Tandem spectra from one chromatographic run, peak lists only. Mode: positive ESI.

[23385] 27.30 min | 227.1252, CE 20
peaks = [(53.2419,188),(81.8450,188),(102.7836,188),(127.8048,188),(139.7973,188),(160.8906,1000),(167.8259,188),(211.0737,188)]

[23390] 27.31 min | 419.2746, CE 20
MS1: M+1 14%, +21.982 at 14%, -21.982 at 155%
peaks = [(140.1543,129),(170.2166,129),(192.8825,529),(203.9017,129),(233.2903,129),(300.8734,571),(338.8262,129),(419.2751,1000)]

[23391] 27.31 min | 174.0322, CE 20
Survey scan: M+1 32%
peaks = [(40.6873,177),(56.9428,647),(71.5985,177),(73.6734,177),(82.2293,177),(102.8696,177),(111.3676,177),(134.9869,1000),(165.4238,177)]

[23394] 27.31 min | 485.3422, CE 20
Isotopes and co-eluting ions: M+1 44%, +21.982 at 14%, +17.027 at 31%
peaks = [(45.0334,1000),(133.0824,660),(177.1112,830),(189.8628,792),(203.9914,170),(212.1162,170),(238.9173,170),(240.0793,736),(324.8436,170),(389.8659,849),(396.9421,623),(420.8359,170),(441.9522,170),(485.3412,509)]

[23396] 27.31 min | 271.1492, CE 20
peaks = [(106.9637,1000),(138.0910,864),(148.9880,636),(199.0073,205),(215.9978,205),(254.2458,455)]

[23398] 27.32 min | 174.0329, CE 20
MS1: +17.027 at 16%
peaks = [(40.9786,219),(43.0135,1000),(72.9891,390),(89.9635,585),(131.0663,219),(131.8737,219),(160.9106,219)]

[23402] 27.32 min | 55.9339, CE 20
peaks = [(55.9336,1000)]

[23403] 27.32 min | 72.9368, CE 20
peaks = [(48.1451,346),(55.9346,1000)]

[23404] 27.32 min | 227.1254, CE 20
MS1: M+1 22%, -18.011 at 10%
peaks = [(45.0322,956),(46.0273,1000),(53.0389,794),(159.0935,132),(160.9050,618),(204.8949,132),(217.7523,132)]

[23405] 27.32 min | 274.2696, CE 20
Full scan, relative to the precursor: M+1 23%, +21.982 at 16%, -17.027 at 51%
peaks = [(70.0102,95),(100.9497,411),(109.0296,95),(172.0154,347),(255.2479,189),(274.2685,1000)]

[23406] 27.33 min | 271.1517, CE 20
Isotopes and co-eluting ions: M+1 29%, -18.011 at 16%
peaks = [(41.0549,939),(55.0529,816),(55.9344,1000),(120.9498,592),(132.9241,735),(133.9089,551),(230.9575,490),(240.1774,184),(255.2553,428),(265.8957,184)]

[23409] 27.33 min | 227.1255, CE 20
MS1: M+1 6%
peaks = [(44.0503,771),(72.0446,1000),(186.8532,148),(198.9940,148),(206.1996,148),(222.7955,148)]

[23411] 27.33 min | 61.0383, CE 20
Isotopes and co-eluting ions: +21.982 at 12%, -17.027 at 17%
peaks = [(41.7204,1000)]

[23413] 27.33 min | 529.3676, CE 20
peaks = [(45.0332,1000),(133.0837,789),(207.9140,750),(215.1855,173),(280.0464,654),(346.2555,173),(385.2950,173),(441.5078,346)]

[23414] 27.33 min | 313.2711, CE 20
peaks = [(43.0540,1000),(53.0461,951),(62.0048,148),(146.8567,606),(149.1288,361)]

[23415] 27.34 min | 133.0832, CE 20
peaks = [(49.9080,1000),(52.9956,1000),(61.1944,1000),(66.3840,1000),(86.8314,1000),(91.6669,1000)]

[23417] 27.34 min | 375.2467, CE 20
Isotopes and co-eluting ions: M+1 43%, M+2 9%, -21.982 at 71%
peaks = [(45.0341,112),(110.8920,22),(239.0043,99),(246.9127,22),(248.9073,22),(284.2635,129),(303.9560,22),(317.2029,112),(375.2466,1000)]

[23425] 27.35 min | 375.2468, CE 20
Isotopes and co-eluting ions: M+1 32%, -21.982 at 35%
peaks = [(83.0208,109),(206.9473,20),(219.2206,20),(371.3795,20),(375.2465,1000)]

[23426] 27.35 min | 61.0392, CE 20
peaks = [(43.9829,1000)]

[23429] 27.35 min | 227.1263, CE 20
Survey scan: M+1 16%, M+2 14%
peaks = [(55.0539,1000),(56.9645,606),(82.9893,148),(99.9479,148),(108.0504,148),(131.0486,754),(192.0125,148)]

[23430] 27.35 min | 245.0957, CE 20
peaks = [(43.0527,1000),(64.9398,200),(245.0960,533)]

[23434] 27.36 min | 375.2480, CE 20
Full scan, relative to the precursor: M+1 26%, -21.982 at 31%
peaks = [(70.0207,118),(85.8718,118),(93.0202,118),(131.8701,118),(187.9376,118),(233.9529,447),(263.0330,118),(286.2195,118),(305.9047,118),(375.2462,1000)]

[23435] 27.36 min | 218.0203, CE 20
peaks = [(50.1181,111),(52.1716,111),(56.9420,605),(68.9619,580),(70.9587,519),(82.8920,111),(86.3561,111),(107.0526,432),(114.9825,1000),(115.0519,519),(118.9412,222),(128.5557,111),(130.9777,358),(131.9748,481),(158.9706,889),(195.6602,111)]

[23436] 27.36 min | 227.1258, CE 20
peaks = [(40.5881,158),(44.3179,158),(45.0332,1000),(55.3029,158),(105.3876,158),(130.2507,158),(155.8196,158),(185.2753,158)]

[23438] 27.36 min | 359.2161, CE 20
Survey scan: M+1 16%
peaks = [(57.0675,1000),(105.8658,170),(166.8033,170),(193.7740,170),(277.8734,170),(300.9547,170),(359.2208,283)]

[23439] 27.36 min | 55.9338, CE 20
peaks = [(49.8348,161),(55.9359,1000)]

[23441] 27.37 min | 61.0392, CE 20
peaks = [(51.8090,1000)]

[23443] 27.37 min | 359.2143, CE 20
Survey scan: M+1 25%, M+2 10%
peaks = [(57.0697,1000),(68.9401,727),(92.9566,164),(97.0900,164),(295.9424,164),(359.2168,563)]

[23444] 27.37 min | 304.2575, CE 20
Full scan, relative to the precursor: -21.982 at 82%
peaks = [(103.1121,209),(169.1806,209),(206.1667,302),(209.0596,1000),(210.8982,558)]

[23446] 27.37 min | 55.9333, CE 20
peaks = [(48.5319,141),(55.9345,1000)]

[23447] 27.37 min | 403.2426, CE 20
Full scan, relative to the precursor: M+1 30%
peaks = [(67.9983,153),(268.0142,661),(346.8172,153),(396.4314,153),(403.2428,1000)]

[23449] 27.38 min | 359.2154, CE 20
peaks = [(61.0393,1000),(149.0745,127),(150.9672,535),(167.0449,127),(185.9282,916),(244.9654,127),(249.2647,352),(299.1551,521),(321.2274,465),(359.2169,549)]

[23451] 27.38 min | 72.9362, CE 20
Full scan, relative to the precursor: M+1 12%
peaks = [(55.9338,1000),(66.7764,107)]

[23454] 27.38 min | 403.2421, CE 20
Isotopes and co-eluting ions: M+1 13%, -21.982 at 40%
peaks = [(136.0593,358),(184.8520,60),(196.9488,152),(230.8755,146),(255.9747,271),(268.1353,60),(272.2197,60),(294.7000,60),(337.3581,60),(357.8448,60),(403.2413,1000)]

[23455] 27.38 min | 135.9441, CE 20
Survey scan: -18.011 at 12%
peaks = [(61.9256,1000),(64.3105,1000),(76.4209,1000)]

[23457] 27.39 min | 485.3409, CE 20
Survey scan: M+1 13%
peaks = [(45.0343,1000),(165.0886,529),(177.1118,711),(248.9220,183),(276.3297,87),(303.9286,87),(309.0631,87),(316.1803,375),(345.9427,423),(373.8096,87),(373.8856,87),(376.8485,87),(433.2133,87),(446.2614,269),(477.5090,87),(485.3411,269)]

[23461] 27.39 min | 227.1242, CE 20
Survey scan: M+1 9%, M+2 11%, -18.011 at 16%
peaks = [(45.0328,1000),(89.9982,428),(178.1819,428),(211.9080,428)]

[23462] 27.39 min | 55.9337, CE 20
peaks = [(50.4849,71),(55.9337,1000)]

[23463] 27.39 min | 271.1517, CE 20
peaks = [(55.9335,887),(61.0395,677),(72.9359,709),(73.0272,807),(92.0209,145),(130.9795,693),(140.0836,145),(169.9251,403),(169.9420,145),(185.0253,484),(227.9439,145),(235.2581,145),(237.1471,145),(242.2428,1000),(255.1927,145),(263.7421,145)]

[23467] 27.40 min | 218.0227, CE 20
peaks = [(55.9380,898),(56.0276,184),(101.9566,184),(107.1342,184),(118.9477,408),(123.0593,184),(126.0482,184),(144.9578,1000),(175.2069,184)]

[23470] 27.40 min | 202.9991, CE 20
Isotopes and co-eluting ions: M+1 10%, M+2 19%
peaks = [(44.3849,219),(46.6991,219),(48.1211,219),(55.9344,1000),(67.2783,219),(70.9579,927),(81.1327,219),(103.9886,219),(104.3158,219),(111.4754,219),(116.7810,219),(143.2903,219),(162.3974,219),(168.4434,219)]

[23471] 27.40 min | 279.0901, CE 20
peaks = [(41.0382,667),(56.9428,396),(75.8942,94),(87.0703,94),(100.9325,375),(117.9331,271),(118.9768,312),(123.0867,240),(126.0107,385),(128.9370,854),(130.9779,385),(160.9891,1000),(176.9823,260),(180.0031,438),(205.0145,354),(219.1158,94),(247.0362,94),(275.0771,94),(279.0908,469)]

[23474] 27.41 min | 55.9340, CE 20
peaks = [(51.2741,1000)]

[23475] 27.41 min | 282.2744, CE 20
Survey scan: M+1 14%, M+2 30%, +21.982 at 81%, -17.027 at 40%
peaks = [(53.9669,209),(55.0202,628),(161.9912,1000),(173.0747,209),(205.9225,814),(212.8631,209),(264.8511,209),(267.8676,209)]

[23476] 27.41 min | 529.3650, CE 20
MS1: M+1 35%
peaks = [(93.9655,132),(94.9367,1000),(135.8744,132),(147.9827,132),(159.8438,132),(402.4942,132),(409.4548,132),(418.9036,132),(459.8757,177),(476.7898,177)]

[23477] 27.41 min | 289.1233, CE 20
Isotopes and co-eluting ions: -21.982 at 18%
peaks = [(44.0492,875),(73.0297,875),(140.8973,1000),(165.8121,161),(191.9650,857),(230.0273,161),(244.0221,500),(280.7154,161)]

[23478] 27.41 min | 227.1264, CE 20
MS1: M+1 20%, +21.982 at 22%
peaks = [(45.0337,1000),(57.4613,87),(75.8737,87),(78.6351,87),(99.9071,87),(106.5915,87),(109.7826,87),(201.4538,87)]

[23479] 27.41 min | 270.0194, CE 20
peaks = [(57.0688,1000),(67.0413,145),(130.9777,726),(135.0110,145),(150.9341,468),(173.0358,355),(201.9207,581),(212.9475,532),(243.1686,419),(253.1898,645)]

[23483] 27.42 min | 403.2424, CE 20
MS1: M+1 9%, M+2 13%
peaks = [(74.9007,281),(114.9538,281),(126.0800,281),(142.0400,281),(153.9224,281),(179.8770,281),(188.9603,312),(261.7295,281),(279.7682,281),(304.0163,281),(317.2905,281),(321.8252,281),(328.8615,281),(403.2372,1000)]

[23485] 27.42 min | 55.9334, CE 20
peaks = [(50.5496,205),(55.9334,1000)]

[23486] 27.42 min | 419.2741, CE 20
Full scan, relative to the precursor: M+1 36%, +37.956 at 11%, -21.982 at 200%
peaks = [(40.9786,158),(41.0398,1000),(41.0465,211),(93.0687,158),(128.0892,158),(211.8965,158),(251.9895,526),(308.8473,790),(316.8805,263),(347.0983,158),(379.7863,158),(384.4070,158),(419.2740,333)]

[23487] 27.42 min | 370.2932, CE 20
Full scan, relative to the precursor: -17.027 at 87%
peaks = [(45.0325,573),(57.0675,827),(61.0385,653),(71.0863,920),(73.0288,573),(75.0247,373),(77.9231,120),(97.0683,120),(107.0836,854),(133.0859,493),(147.1145,413),(161.1305,1000),(164.8421,120),(184.9225,120),(216.9043,120),(219.9422,440),(227.1240,867),(249.8057,120),(279.0372,293),(327.3014,373)]

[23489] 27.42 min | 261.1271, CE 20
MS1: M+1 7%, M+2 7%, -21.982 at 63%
peaks = [(65.0918,243),(107.8496,243),(121.9613,595),(134.0699,919),(141.9089,243),(174.9472,1000),(261.1301,1000)]

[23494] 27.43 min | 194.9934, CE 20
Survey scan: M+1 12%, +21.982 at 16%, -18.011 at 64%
peaks = [(45.0331,1000),(50.9325,138),(57.9340,584),(98.9823,138),(114.9370,138),(154.1760,138),(180.0119,138)]

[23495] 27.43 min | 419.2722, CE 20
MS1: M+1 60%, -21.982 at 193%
peaks = [(51.9018,51),(92.0526,51),(199.0783,51),(255.1451,51),(270.0767,288),(287.8996,378),(305.7508,51),(358.8861,51),(419.2728,1000)]

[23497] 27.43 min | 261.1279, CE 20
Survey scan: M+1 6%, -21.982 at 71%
peaks = [(71.9460,50),(85.9476,50),(113.9619,313),(226.0778,50),(244.1098,162),(261.1271,1000)]

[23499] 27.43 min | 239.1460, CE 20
peaks = [(41.0269,72),(45.0334,1000),(94.0859,72),(103.5499,72),(133.9575,72),(143.0419,360)]

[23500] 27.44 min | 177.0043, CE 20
peaks = [(42.7798,321),(52.9464,321),(71.7142,321),(77.5877,321),(85.1887,321),(119.8583,321),(131.0012,1000)]

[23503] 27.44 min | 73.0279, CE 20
peaks = [(43.8921,125),(55.9345,1000),(56.2442,125)]

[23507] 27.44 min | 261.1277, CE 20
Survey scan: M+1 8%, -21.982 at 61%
peaks = [(72.9359,147),(106.8741,49),(118.9652,49),(159.9455,114),(173.7909,49),(227.7778,49),(261.1273,1000)]

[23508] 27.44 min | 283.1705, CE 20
peaks = [(44.0129,168),(45.0332,1000),(56.0477,162),(57.0698,318),(71.0858,130),(73.3850,26),(75.2493,26),(89.0596,124),(90.5275,52),(105.8011,26),(106.5169,26),(122.9874,101),(150.0779,26),(164.7130,26),(164.9647,104),(201.8365,26),(216.9089,26)]

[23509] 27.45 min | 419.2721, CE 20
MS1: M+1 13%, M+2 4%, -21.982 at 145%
peaks = [(45.0353,297),(58.9638,65),(162.9226,65),(348.3586,65),(419.2721,1000)]

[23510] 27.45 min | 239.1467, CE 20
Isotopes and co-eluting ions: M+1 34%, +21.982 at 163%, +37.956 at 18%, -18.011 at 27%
peaks = [(45.0343,921),(45.9573,216),(53.0382,1000),(154.0277,177)]

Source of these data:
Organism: Homo sapiens
Instrument: Bruker TIMS tof MS
Extract: FASP residue (concentrate)
Material: urine
Sample: chromatography: Reversed phase; Bruker Intensity Solo 1.8 C18-2 (2.1 × 100 mm 1.8 μm 90 Å)
Dataset: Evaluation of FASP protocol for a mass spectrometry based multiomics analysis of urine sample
